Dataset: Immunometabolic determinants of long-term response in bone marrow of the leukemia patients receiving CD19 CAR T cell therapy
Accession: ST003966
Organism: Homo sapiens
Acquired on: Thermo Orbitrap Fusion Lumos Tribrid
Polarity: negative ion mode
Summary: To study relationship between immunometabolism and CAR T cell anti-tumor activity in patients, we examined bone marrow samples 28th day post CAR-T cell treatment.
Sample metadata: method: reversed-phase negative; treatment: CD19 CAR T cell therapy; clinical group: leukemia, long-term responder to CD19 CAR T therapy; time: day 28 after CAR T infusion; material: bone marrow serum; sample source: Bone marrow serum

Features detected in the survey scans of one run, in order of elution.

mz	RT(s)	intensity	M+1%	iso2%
559.0032	774	9.9e5	-	-
506.9902	774	9.1e5	-	-
709.0333	774	8.9e5	-	-
557.0060	774	8.8e5	-	-
600.9936	774	7.2e5	-	-
707.0160	774	7.0e5	-	-
543.0284	774	7.0e5	-	-
595.0023	774	6.7e5	-	-
685.0141	774	6.7e5	-	-
180.9895	774	6.2e5	-	-
598.9970	774	5.9e5	-	-
460.9869	774	5.8e5	-	-
546.9841	774	5.6e5	-	-
200.9980	774	5.5e5	-	-
233.0042	774	5.4e5	-	-
544.9877	774	4.8e5	-	-
723.0144	774	4.8e5	-	-
576.9935	774	4.7e5	-	-
607.0026	774	4.5e5	-	-
767.5440	774	4.4e5	-	-
621.0196	774	4.4e5	-	-
210.9997	774	4.4e5	-	-
292.9859	774	4.1e5	-	-
739.0213	774	3.8e5	-	-
595.0230	774	1.4e6	-	-
550.9962	774	1.4e6	-	-
130.9925	774	1.2e6	-	-
369.1740	774	1.1e6	-	-
516.9936	774	1.1e6	-	-
480.9929	774	1.1e6	-	-
479.2839	774	1.1e6	-	-
605.0056	774	1.1e6	-	-
514.9962	774	1.0e6	-	-
603.0099	774	9.9e5	-	-
577.0118	774	9.6e5	-	-
194.9884	774	9.2e5	-	-
508.9865	774	8.2e5	-	-
562.9959	774	8.1e5	-	-
192.9894	774	8.1e5	-	-
579.0090	774	7.9e5	-	-
623.0168	774	7.9e5	-	-
631.0037	774	7.9e5	-	-
250.9948	774	7.9e5	-	-
659.0367	774	7.8e5	-	-
492.9933	774	7.1e5	-	-
627.0078	774	6.9e5	-	-
671.0359	774	6.8e5	-	-
412.9868	774	6.7e5	-	-
653.0076	774	6.5e5	-	-
452.9811	774	6.5e5	-	-
641.0076	774	6.4e5	-	-
737.0289	774	6.3e5	-	-
384.9352	774	6.3e5	-	-
566.9902	774	6.2e5	-	-
675.0105	774	6.1e5	97	-
504.9932	774	6.1e5	-	-
472.9868	774	6.1e5	-	-
894.5481	774	6.0e5	-	-
438.9835	774	5.8e5	-	-
695.0173	774	5.4e5	-	-
729.0172	774	5.3e5	-	-
621.0002	774	5.0e5	-	-
588.9939	774	5.0e5	-	-
265.0103	774	4.9e5	-	-
142.9925	774	4.8e5	-	-
476.9802	774	4.7e5	-	-
428.9806	774	4.7e5	-	-
655.0017	774	4.6e5	-	-
369.0167	774	4.3e5	-	-
353.0240	774	4.3e5	-	-
464.9807	774	4.2e5	-	-
116.9957	774	4.1e5	-	-
568.9864	774	4.0e5	-	-
532.9868	774	3.9e5	-	-
412.9673	774	3.7e5	-	-
711.0277	775	1.0e6	-	-
540.9930	775	1.0e6	-	-
665.0066	775	9.5e5	-	-
632.9999	775	9.2e5	-	-
316.9481	775	8.5e5	-	-
368.9790	775	8.4e5	-	-
697.0125	775	7.5e5	-	-
715.0348	775	6.8e5	-	-
365.1402	775	5.5e5	-	-
452.9232	775	5.2e5	-	-
584.9989	775	5.0e5	-	-
510.9842	775	4.9e5	-	-
569.0050	775	4.5e5	-	-
520.9864	775	4.5e5	-	-
608.9998	775	4.2e5	-	-
611.0144	775	4.1e5	-	-
224.9968	775	3.9e5	-	-
248.9605	776	1.5e6	-	-
766.5400	776	1.0e6	-	-
705.0219	776	6.0e5	-	-
485.2582	776	5.4e5	-	-
722.5139	776	4.7e5	-	-
180.9731	776	4.5e5	-	-
197.0031	776	3.4e5	-	-
856.6065	776	4.5e5	-	-
748.5280	776	3.3e5	-	-
329.9019	777	4.7e5	-	-
478.8304	777	9.7e5	31	-
260.9162	777	9.5e5	-	-
477.8329	777	9.0e5	-	-
626.7619	777	8.8e5	-	-
330.8308	777	6.2e5	-	-
628.7580	777	4.4e5	-	-
624.7659	777	4.4e5	-	-
113.9262	777	2.8e5	-	-
408.8473	778	1.4e6	-	-
556.7777	778	1.3e6	55	-
410.8431	778	1.3e6	-	-
331.8288	778	1.2e6	-	-
390.8419	778	8.4e5	-	-
132.8678	778	7.5e5	-	-
333.8252	778	7.4e5	-	-
627.7604	778	6.6e5	-	-
411.8413	778	5.1e5	-	-
775.6902	778	3.4e5	-	-
704.7094	778	3.1e5	-	-
300.8620	778	2.8e5	-	-
409.8453	779	1.3e6	-	-
706.7051	779	1.1e6	-	-
483.7755	779	1.1e6	-	-
296.8699	779	1.0e6	-	-
707.7032	779	9.3e5	-	-
708.7014	779	9.0e5	64	44
346.8496	779	8.8e5	-	-
480.7577	779	5.5e5	-	-
250.8642	779	5.4e5	-	-
858.6274	779	4.7e5	67	-
206.8743	779	4.3e5	-	-
196.9218	779	4.0e5	-	-
678.7097	779	4.0e5	-	-
482.7540	779	3.8e5	-	-
479.7597	779	3.7e5	-	-
680.7055	779	3.5e5	-	-
679.7074	779	3.5e5	-	-
681.7037	779	3.0e5	-	-
483.7528	779	2.9e5	-	-
974.4913	779	2.9e5	-	-
665.6750	779	2.5e5	-	-
358.8475	779	2.4e5	-	-
677.7119	779	2.4e5	-	-
664.6768	779	2.1e5	-	-
130.9289	779	2.0e5	-	-
150.9344	779	7.7e5	-	-
496.7785	779	7.1e5	-	-
705.7071	779	6.6e5	-	-
855.6338	779	6.5e5	77	75
252.8597	779	5.6e5	-	-
208.8698	779	3.7e5	-	-
784.6516	779	3.7e5	-	-
629.6876	779	3.3e5	-	-
628.6891	779	2.8e5	-	-
610.7225	779	2.3e5	-	-
773.6488	779	2.3e5	-	-
299.8632	780	1.2e6	-	-
934.5784	780	4.4e5	-	-
632.7050	780	4.0e5	-	-
760.6492	780	3.3e5	-	-
150.9163	780	3.3e5	-	-
630.6856	780	3.1e5	-	-
106.9265	780	2.5e5	-	-
976.5667	780	2.0e5	-	-
785.6498	780	1.5e6	-	-
937.5733	780	9.2e5	85	54
712.6478	780	9.0e5	-	-
563.7184	780	8.8e5	-	-
936.5750	780	8.7e5	-	-
935.5767	780	6.4e5	-	-
487.7876	780	5.9e5	-	-
854.6357	780	5.6e5	-	-
178.2958	780	5.5e5	-	-
861.5757	780	5.2e5	-	-
788.1452	780	5.1e5	73	53
481.7558	780	4.8e5	-	-
569.7084	780	4.2e5	-	-
711.6500	780	4.0e5	-	-
745.6183	780	3.6e5	-	-
938.0723	780	3.5e5	-	-
130.9397	780	3.5e5	-	-
848.6125	780	3.5e5	83	-
714.1804	780	3.3e5	86	-
761.6473	780	3.1e5	-	-
937.0734	780	3.0e5	-	-
762.6455	780	2.6e5	68	-
759.6510	780	2.5e5	-	-
612.7182	780	2.4e5	-	-
861.6162	780	2.3e5	140	-
860.6217	780	2.2e5	-	-
700.1827	780	2.1e5	108	-
463.7893	780	2.1e5	-	-
850.6103	780	2.0e5	-	-
715.6419	781	1.4e6	63	40
103.9314	781	1.4e6	-	-
495.7793	781	1.1e6	-	-
863.5717	781	8.5e5	75	56
862.5737	781	8.0e5	-	-
